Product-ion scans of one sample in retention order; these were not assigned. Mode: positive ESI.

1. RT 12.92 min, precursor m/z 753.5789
{184.0747/10%, 261.2173/39%, 262.2233/10%, 313.2722/100%, 314.2776/26%, 335.2581/51%, 336.2613/13%, 573.4830/22%, 574.4900/9%, 627.4569/10%}

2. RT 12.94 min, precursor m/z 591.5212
{95.0845/10%, 135.1156/11%, 149.1332/9%, 243.2102/12%, 261.2223/50%, 262.2254/10%, 313.2739/100%, 314.2776/22%, 335.2588/54%, 336.2621/17%}

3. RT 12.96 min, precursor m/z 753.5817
{173.1301/6%, 239.2382/9%, 257.2534/6%, 261.2221/37%, 262.2252/6%, 313.2741/100%, 314.2776/21%, 335.2580/60%, 336.2627/19%, 573.4860/11%}

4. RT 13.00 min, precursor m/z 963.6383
{313.2782/66%, 335.2554/28%, 338.2720/22%, 683.3559/100%, 684.3443/32%, 801.5603/20%}

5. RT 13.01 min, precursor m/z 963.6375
{145.9695/10%, 313.2770/16%, 335.2645/15%, 337.2783/13%, 338.2794/9%, 683.3533/100%, 684.3687/37%, 802.5397/12%}

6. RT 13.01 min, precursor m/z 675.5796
{95.0870/12%, 149.1315/17%, 161.1335/13%, 222.1586/10%, 247.1685/13%, 265.2452/11%, 277.1810/17%, 339.2650/12%, 357.2761/100%, 358.2841/31%}

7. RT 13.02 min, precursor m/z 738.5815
{134.9806/24%, 184.0714/25%, 387.2483/22%, 558.4797/26%, 576.4970/31%, 623.4287/18%, 625.4409/100%, 626.4400/57%, 627.4520/37%, 628.4561/20%}

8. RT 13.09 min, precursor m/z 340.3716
{86.0610/44%, 101.0750/45%, 114.0880/70%, 116.1062/47%, 121.0976/100%, 136.1183/49%, 139.1130/47%, 149.1233/53%, 186.1854/46%, 338.3491/46%}

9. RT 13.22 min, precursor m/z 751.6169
{117.0908/7%, 193.1236/8%, 247.1682/8%, 289.2189/9%, 321.2614/8%, 357.2790/100%, 358.2818/38%, 373.2335/8%, 625.4485/10%, 627.4506/8%}

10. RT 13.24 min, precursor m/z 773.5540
{137.0589/21%, 184.0760/100%, 249.1882/18%, 277.1806/34%, 313.2731/27%, 493.2731/21%, 495.2936/40%, 519.2907/37%, 521.3102/35%, 613.4481/26%}

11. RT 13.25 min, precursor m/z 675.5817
{163.1476/11%, 195.1404/8%, 221.1524/7%, 247.1681/9%, 247.2416/7%, 261.1849/9%, 265.2516/7%, 339.2666/10%, 357.2791/100%, 358.2844/23%}

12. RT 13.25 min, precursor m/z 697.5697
{109.1056/32%, 159.0901/33%, 183.0432/36%, 227.1784/31%, 239.2357/32%, 313.2807/40%, 323.2560/66%, 414.2955/47%, 573.4870/100%, 574.4835/36%}

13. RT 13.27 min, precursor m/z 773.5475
{184.0739/16%, 243.0829/6%, 277.1807/8%, 311.2611/12%, 493.2814/9%, 495.2924/100%, 496.2964/27%, 519.2931/56%, 520.2990/14%, 521.3110/8%}

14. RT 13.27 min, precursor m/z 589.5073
{107.0866/16%, 135.1147/19%, 177.1638/16%, 237.2232/15%, 261.2222/53%, 311.2570/100%, 312.2614/22%, 335.2599/49%, 571.4706/35%, 572.4720/16%}

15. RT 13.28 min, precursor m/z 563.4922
{93.0712/18%, 133.0999/14%, 135.1168/22%, 149.1312/18%, 215.1792/42%, 233.1910/40%, 307.2267/42%, 313.2739/100%, 314.2820/24%, 334.2405/12%}

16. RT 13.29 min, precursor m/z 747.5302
{185.0375/5%, 307.2276/11%, 311.2578/4%, 313.2724/4%, 469.2804/5%, 491.2617/100%, 492.2672/29%, 493.2679/6%, 497.3094/49%, 498.3125/14%}

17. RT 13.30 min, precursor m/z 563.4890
{95.0858/16%, 121.0986/15%, 135.1166/23%, 149.1331/20%, 159.1170/16%, 215.1787/52%, 233.1894/63%, 307.2267/51%, 313.2750/100%, 314.2792/27%}

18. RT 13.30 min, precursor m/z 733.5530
{149.1315/19%, 163.1506/18%, 184.0735/25%, 247.1718/12%, 249.1882/12%, 277.2171/11%, 357.2796/100%, 358.2878/28%, 359.2912/60%, 360.3011/10%}

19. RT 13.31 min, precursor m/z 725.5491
{109.0997/10%, 173.1282/13%, 215.1789/36%, 233.1902/31%, 234.1983/11%, 307.2276/66%, 308.2318/17%, 313.2737/100%, 314.2806/11%, 599.5035/10%}

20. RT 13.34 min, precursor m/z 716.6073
{135.1171/20%, 149.1297/22%, 221.1550/28%, 249.1815/24%, 323.2734/44%, 341.2866/34%, 357.2787/100%, 358.2825/37%, 359.2968/63%, 416.3150/72%}

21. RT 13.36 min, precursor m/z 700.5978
{252.2672/12%, 264.2681/100%, 265.2743/12%, 282.2783/10%, 520.5037/8%, 573.4878/9%, 574.4974/6%}

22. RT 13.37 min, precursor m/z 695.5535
{119.0859/15%, 145.1007/9%, 155.0103/7%, 161.1312/10%, 217.1966/8%, 264.2730/10%, 321.2411/100%, 322.2476/13%, 573.4882/23%, 597.4947/11%}

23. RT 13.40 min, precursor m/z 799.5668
{127.0373/19%, 184.0714/17%, 277.2146/16%, 337.2729/23%, 519.2927/76%, 520.2932/44%, 521.3076/100%, 522.3092/51%, 631.4984/16%, 797.5243/20%}

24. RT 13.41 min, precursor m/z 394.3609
{134.0964/95%, 168.0017/22%, 251.1620/29%, 322.2526/100%, 323.2752/35%, 379.3112/24%}

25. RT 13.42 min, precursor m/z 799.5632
{95.0856/6%, 243.0886/5%, 335.2580/7%, 337.2723/11%, 519.2938/84%, 520.2949/28%, 521.2437/5%, 521.3077/100%, 522.3118/30%, 523.3102/5%}

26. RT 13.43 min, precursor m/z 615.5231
{109.0995/46%, 119.0849/40%, 121.1000/50%, 135.1169/49%, 147.1178/46%, 149.1306/62%, 261.2214/60%, 335.2568/100%, 337.2742/97%, 597.4872/70%}

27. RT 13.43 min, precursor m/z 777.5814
{163.1490/18%, 184.0718/29%, 243.2126/12%, 261.2218/34%, 335.2575/67%, 336.2641/22%, 337.2738/100%, 338.2773/32%, 597.4860/12%, 615.4981/41%}

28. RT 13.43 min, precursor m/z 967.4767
{519.2978/14%, 521.3037/6%, 522.3101/5%, 799.5344/100%, 800.5325/42%, 801.5365/9%}

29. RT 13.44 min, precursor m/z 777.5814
{109.1008/18%, 135.1171/21%, 147.1188/17%, 261.2200/35%, 263.2405/15%, 335.2584/93%, 336.2665/16%, 337.2741/100%, 338.2784/19%, 615.4988/28%}

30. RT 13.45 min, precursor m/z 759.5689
{159.1173/9%, 161.1340/10%, 184.0732/100%, 261.2212/12%, 301.2144/9%, 335.2602/12%, 337.2751/19%, 338.2719/9%, 461.2948/9%, 633.4442/9%}

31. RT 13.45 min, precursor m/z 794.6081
{109.1011/10%, 184.0758/16%, 261.2217/18%, 335.2579/100%, 336.2628/15%, 337.2735/69%, 338.2685/13%, 519.2899/15%, 521.3109/11%, 597.4835/25%}

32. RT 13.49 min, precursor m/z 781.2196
{184.0732/100%, 185.0759/5%, 355.0723/4%, 357.0679/5%}

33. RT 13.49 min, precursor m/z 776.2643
{223.0645/31%, 285.0092/28%, 299.0629/60%, 300.0636/15%, 355.0704/100%, 356.0722/35%, 359.0290/39%, 360.0340/14%, 371.1003/20%, 429.0923/18%}

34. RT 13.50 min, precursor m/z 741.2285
{167.0554/44%, 225.0427/22%, 239.0956/30%, 281.0504/15%, 299.0629/100%, 300.0628/26%, 301.0595/15%, 359.0283/55%, 360.0285/15%, 415.0392/22%}

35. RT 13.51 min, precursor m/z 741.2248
{167.0555/46%, 225.0421/22%, 239.0951/33%, 299.0619/100%, 300.0623/24%, 301.0580/14%, 344.9778/18%, 359.0290/53%, 360.0301/15%, 415.0350/17%}

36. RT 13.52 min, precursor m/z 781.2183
{184.0733/100%, 185.0757/5%, 223.0645/8%, 299.0625/9%, 300.0629/5%, 301.0602/6%, 355.0714/11%, 356.0704/10%, 357.0689/12%, 361.0286/7%}

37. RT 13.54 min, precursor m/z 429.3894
{137.0971/12%, 149.0972/12%, 163.1111/23%, 165.0907/100%, 166.0954/11%, 177.0918/25%, 191.1066/16%, 205.1237/19%, 233.1539/10%, 247.1719/10%}

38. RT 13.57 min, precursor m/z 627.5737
{109.1001/40%, 119.0825/40%, 121.1004/39%, 135.1176/57%, 147.1148/38%, 149.1295/50%, 175.1478/39%, 187.1468/44%, 624.0369/100%, 625.0397/72%}

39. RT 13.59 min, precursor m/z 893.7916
{163.1115/7%, 165.0905/30%, 205.1228/5%, 429.3725/100%, 430.3752/30%}

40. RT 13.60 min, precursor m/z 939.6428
{313.2715/36%, 659.3500/100%, 660.3695/58%, 683.3693/33%, 815.0613/27%}

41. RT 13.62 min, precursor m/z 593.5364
{109.1014/12%, 239.2319/8%, 245.2272/10%, 257.2487/12%, 263.2358/21%, 313.2748/100%, 314.2790/19%, 337.2742/54%, 338.2762/14%, 575.4996/23%}

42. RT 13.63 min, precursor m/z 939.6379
{405.1463/13%, 521.3163/16%, 577.4935/15%, 659.3594/88%, 660.3589/36%, 661.3694/14%, 683.3583/100%, 684.3183/23%, 684.3792/21%, 777.5540/41%}

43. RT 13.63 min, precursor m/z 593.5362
{109.1009/15%, 239.2368/8%, 245.2270/7%, 257.2481/10%, 263.2350/13%, 313.2727/100%, 314.2781/23%, 337.2732/77%, 338.2766/11%, 575.4988/18%}

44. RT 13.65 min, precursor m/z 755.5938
{109.1007/10%, 175.1496/8%, 184.0720/25%, 263.2385/11%, 313.2747/100%, 314.2780/21%, 337.2736/77%, 338.2773/25%, 575.5023/31%, 576.5070/13%}

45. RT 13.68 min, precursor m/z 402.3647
{108.0559/8%, 136.0520/36%, 137.0589/86%, 138.0668/63%, 149.0972/9%, 150.0681/20%, 163.0749/13%, 177.0922/100%, 178.0966/17%, 191.1048/11%}

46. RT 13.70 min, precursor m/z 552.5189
{250.2539/13%, 262.2530/100%, 263.2574/18%, 280.2648/15%}

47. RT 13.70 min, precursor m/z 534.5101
{95.0722/7%, 250.2534/29%, 256.2669/7%, 262.2511/100%, 263.2549/25%, 280.2646/17%, 281.2701/8%, 282.2817/18%, 426.7912/6%, 531.3611/6%}

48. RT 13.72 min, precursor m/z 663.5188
{334.2366/13%, 359.2664/8%, 403.2562/20%, 421.2714/100%, 422.2661/17%, 558.4563/16%, 576.4658/53%, 577.4554/20%, 645.4847/15%, 661.4994/9%}

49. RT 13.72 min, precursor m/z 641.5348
{145.0595/46%, 163.0728/16%, 237.2200/100%, 238.2240/17%, 266.2485/50%, 294.2433/39%, 312.2570/11%, 381.2740/24%, 382.2754/8%, 399.2843/19%}

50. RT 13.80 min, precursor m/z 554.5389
{95.0688/5%, 147.1133/4%, 250.2544/12%, 251.2576/6%, 256.2643/5%, 262.2549/100%, 263.2545/26%, 280.2646/22%, 298.2741/7%, 536.4969/6%}

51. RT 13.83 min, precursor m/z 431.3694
{151.0717/24%, 163.1097/23%, 165.0910/100%, 167.0685/61%, 177.0939/25%, 189.0913/21%, 191.1066/31%, 193.0825/21%, 207.1007/20%, 219.1364/18%}

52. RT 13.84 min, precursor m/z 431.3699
{137.0577/12%, 151.0757/34%, 161.0598/15%, 163.1100/17%, 165.0902/100%, 167.0693/47%, 177.0919/31%, 191.1068/31%, 205.1210/21%, 207.1013/17%}

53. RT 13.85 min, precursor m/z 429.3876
{149.0964/19%, 151.0754/13%, 165.0900/100%, 166.0930/14%, 167.0699/26%, 177.0933/27%, 191.1083/19%, 205.1214/26%, 219.1376/15%, 427.3075/12%}

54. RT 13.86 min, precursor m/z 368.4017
{130.1587/44%, 137.0533/26%, 144.1292/31%, 183.0440/26%, 197.1214/24%, 217.0162/24%, 256.2669/72%, 284.3006/27%, 312.3262/100%}

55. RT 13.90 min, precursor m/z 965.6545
{151.0739/34%, 681.3503/100%, 687.3923/34%, 688.3861/56%}

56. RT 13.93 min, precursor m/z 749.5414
{148.9949/25%, 277.1811/38%, 278.1812/17%, 493.2808/100%, 494.2791/38%, 497.3081/56%, 589.4453/14%, 590.4517/24%, 619.4810/18%, 621.4864/16%}

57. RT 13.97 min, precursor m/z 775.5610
{111.0738/12%, 175.1244/12%, 311.2601/28%, 337.2722/15%, 493.2742/24%, 495.2899/100%, 496.2965/41%, 521.3152/61%, 522.3093/27%, 524.3416/17%}

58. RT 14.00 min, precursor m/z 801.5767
{233.1736/21%, 337.2781/20%, 519.2881/45%, 521.3115/100%, 522.3152/35%, 621.4859/46%, 631.4798/35%, 632.4348/18%, 632.5001/37%}

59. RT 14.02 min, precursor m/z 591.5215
{121.0995/11%, 243.2130/15%, 257.2475/9%, 261.2218/62%, 262.2284/9%, 313.2730/100%, 314.2762/19%, 317.2469/9%, 335.2575/60%, 336.2585/18%}

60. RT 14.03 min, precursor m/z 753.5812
{109.0994/8%, 161.1326/8%, 243.2157/7%, 261.2191/20%, 313.2743/100%, 314.2758/13%, 335.2563/47%, 336.2616/6%, 573.4941/6%, 643.4559/7%}

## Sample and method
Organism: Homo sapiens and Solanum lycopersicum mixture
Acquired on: maXis
Extract: 70/30 methanol/water, SPE Oasis HLB
Material: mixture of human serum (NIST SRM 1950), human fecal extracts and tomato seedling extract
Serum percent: 0
Dataset: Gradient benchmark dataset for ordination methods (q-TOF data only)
